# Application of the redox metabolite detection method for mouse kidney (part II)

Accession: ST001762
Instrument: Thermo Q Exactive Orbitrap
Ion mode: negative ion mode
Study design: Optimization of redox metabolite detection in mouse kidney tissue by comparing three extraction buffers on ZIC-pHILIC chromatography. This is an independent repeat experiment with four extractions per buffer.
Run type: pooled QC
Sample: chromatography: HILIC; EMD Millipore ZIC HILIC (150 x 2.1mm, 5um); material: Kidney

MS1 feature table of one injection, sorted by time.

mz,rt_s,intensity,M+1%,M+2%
389.034,532,6.6e4,-,-
389.013,532,6.0e4,-,-
357.027,532,5.7e4,-,-
130.051,534,2.8e5,-,-
143.071,534,1.5e5,-,-
318.076,534,1.3e5,-,-
231.099,534,1.0e5,-,-
454.109,534,1.0e5,-,-
269.248,534,8.7e4,-,-
318.121,534,8.2e4,-,-
340.077,534,7.3e4,-,-
365.036,535,5.3e5,-,-
192.023,535,3.8e5,-,-
470.061,535,3.7e5,-,-
93.035,535,2.5e5,-,-
102.020,535,2.3e5,-,-
386.066,535,1.5e5,-,-
379.069,535,1.3e5,-,-
304.061,535,1.1e5,-,-
259.007,535,1.1e5,-,-
376.041,535,9.9e4,-,-
349.059,535,9.1e4,-,-
350.019,535,8.8e4,-,-
387.165,537,4.8e5,5,-
116.007,537,2.7e5,-,-
430.112,537,1.9e5,-,-
224.083,537,1.6e5,-,-
302.135,537,1.6e5,-,-
241.144,537,1.4e5,-,-
262.153,537,1.3e5,-,-
238.020,537,1.1e5,-,-
239.059,537,1.0e5,-,-
324.017,537,9.9e4,-,-
85.029,538,5.2e5,-,-
242.080,538,4.4e5,3,-
428.110,538,4.1e5,-,-
152.996,538,4.0e5,-,-
245.114,538,3.6e5,-,-
130.023,538,2.9e5,-,-
78.959,538,2.8e5,-,-
436.159,538,2.2e5,-,-
328.117,538,2.2e5,-,-
404.114,538,1.8e5,-,-
300.085,538,1.5e5,-,-
604.162,538,1.1e5,-,-
513.198,539,5.1e4,-,-
318.112,539,4.9e4,-,-
125.006,540,2.5e5,-,-
349.041,540,2.1e5,-,-
609.164,540,1.6e5,-,-
603.159,541,3.6e5,-,-
302.101,541,1.4e5,-,-
689.233,541,9.1e4,-,-
351.034,541,6.4e4,-,-
192.988,541,4.7e5,-,-
382.114,541,4.2e5,-,-
241.072,541,3.6e5,-,-
189.004,541,3.6e5,-,-
96.977,541,3.4e5,-,-
83.014,541,2.2e5,-,-
227.071,541,1.5e5,-,-
269.248,541,1.1e5,-,-
694.128,542,5.2e4,-,-
431.119,543,2.1e5,-,-
630.144,543,2.1e5,-,-
265.020,543,1.9e5,-,-
316.116,543,1.9e5,-,-
235.170,543,1.9e5,-,-
631.142,543,1.5e5,-,-
610.167,543,1.4e5,-,-
228.081,544,4.7e5,-,-
99.009,544,4.7e5,-,-
506.124,544,2.7e5,-,-
230.020,544,2.7e5,-,-
257.981,544,2.4e5,-,-
693.123,544,2.2e5,-,-
297.047,544,1.6e5,-,-
544.069,544,1.6e5,-,-
442.124,544,1.6e5,-,-
364.042,544,1.4e5,-,-
286.978,544,1.3e5,-,-
231.098,545,1.6e5,-,-
682.160,545,6.6e4,-,-
521.079,545,4.7e4,-,-
302.035,546,5.2e5,-,-
316.034,546,2.6e5,-,-
131.035,546,2.5e5,-,-
129.056,546,2.4e5,-,-
437.020,546,1.5e5,-,-
346.074,547,5.6e4,-,-
175.010,547,4.3e5,-,-
264.160,547,2.9e5,-,-
368.038,547,2.4e5,-,-
383.106,547,1.9e5,-,-
245.114,547,1.3e5,-,-
304.061,547,1.2e5,-,-
201.021,548,5.6e5,-,-
175.040,548,4.9e5,-,-
375.038,548,4.4e5,-,-
112.988,548,4.0e5,-,-
129.092,548,3.0e5,-,-
558.147,548,1.7e5,-,-
273.000,548,1.6e5,-,-
493.052,548,1.6e5,6,-
304.070,548,1.5e5,-,-
325.184,548,1.5e5,-,-
230.020,548,1.4e5,-,-
253.217,548,1.4e5,-,-
229.976,548,1.4e5,-,-
278.998,550,5.7e5,2,-
135.971,550,5.7e5,-,-
174.964,550,4.2e5,-,-
499.051,550,3.2e5,-,-
161.046,550,3.2e5,-,-
253.002,550,3.1e5,-,-
406.009,550,1.4e5,-,-
337.042,550,1.4e5,-,-
393.048,550,1.4e5,-,-
374.054,550,1.3e5,-,-
239.059,550,1.2e5,-,-
596.086,550,1.2e5,-,-
265.148,550,1.2e5,-,-
224.083,550,1.2e5,-,-
458.082,550,1.0e5,-,-
254.034,550,1.0e5,-,-
79.957,551,2.6e5,-,-
251.018,551,2.5e5,-,-
80.965,551,2.3e5,-,-
116.983,551,2.1e5,-,-
227.071,551,1.1e5,-,-
624.068,551,9.4e4,12,20
231.098,551,8.8e4,-,-
226.997,551,8.1e4,-,-
299.032,551,7.9e4,-,-
521.033,553,1.9e5,-,-
456.086,553,3.8e5,-,-
257.981,553,3.7e5,-,-
164.000,553,3.4e5,-,-
838.140,553,2.8e5,-,-
262.153,553,1.7e5,-,-
418.001,553,1.5e5,-,-
304.061,553,1.4e5,-,-
278.002,553,1.3e5,-,-
316.991,553,1.3e5,-,-
319.048,553,1.2e5,-,-
229.976,553,9.4e4,-,-
311.062,553,7.9e4,-,-
337.996,553,7.5e4,-,-
393.013,553,7.2e4,-,-
235.121,553,6.4e4,-,-
127.051,554,2.7e5,-,-
123.902,554,1.4e5,-,-
379.069,554,1.1e5,-,-
447.023,554,7.9e4,-,-
353.096,554,6.2e4,-,-
389.013,554,5.9e4,-,-
247.170,554,5.3e4,-,-
787.121,556,5.6e5,33,-
469.018,556,1.5e5,-,-
103.999,556,1.4e5,-,-
158.127,556,1.3e5,-,-
224.083,556,1.1e5,-,-
321.014,556,9.3e4,-,-
241.144,556,7.2e4,-,-
305.052,556,6.6e4,-,-
464.991,556,6.5e4,-,-
514.017,556,5.7e4,-,-
520.035,556,5.5e4,-,-
312.172,556,4.9e4,-,-
543.015,556,4.8e4,-,-
603.082,556,4.7e4,-,-
146.065,557,3.2e5,-,-
73.569,557,1.5e5,-,-
133.087,557,1.4e5,-,-
542.058,557,1.1e5,-,-
558.065,557,9.2e4,-,-
238.020,557,8.7e4,-,-
457.090,557,7.5e4,-,-
372.087,557,7.2e4,-,-
279.233,557,6.7e4,-,-
127.004,557,6.0e4,-,-
426.065,557,5.0e4,-,-
272.007,557,4.9e4,-,-
465.028,558,6.4e4,-,-
105.936,559,2.3e5,-,-
286.919,559,1.2e5,-,-
73.568,559,1.1e5,-,-
343.076,559,9.4e4,-,-
223.028,559,7.7e4,-,-
286.978,559,7.5e4,-,-
234.991,559,6.4e4,-,-
366.068,559,6.4e4,-,-
282.252,559,5.9e4,-,-
228.205,559,4.7e4,-,-
292.059,560,1.3e5,-,-
394.965,560,4.5e5,-,-
541.057,560,3.7e5,-,-
188.056,560,3.0e5,-,-
371.083,560,2.7e5,-,-
167.044,560,2.4e5,-,-
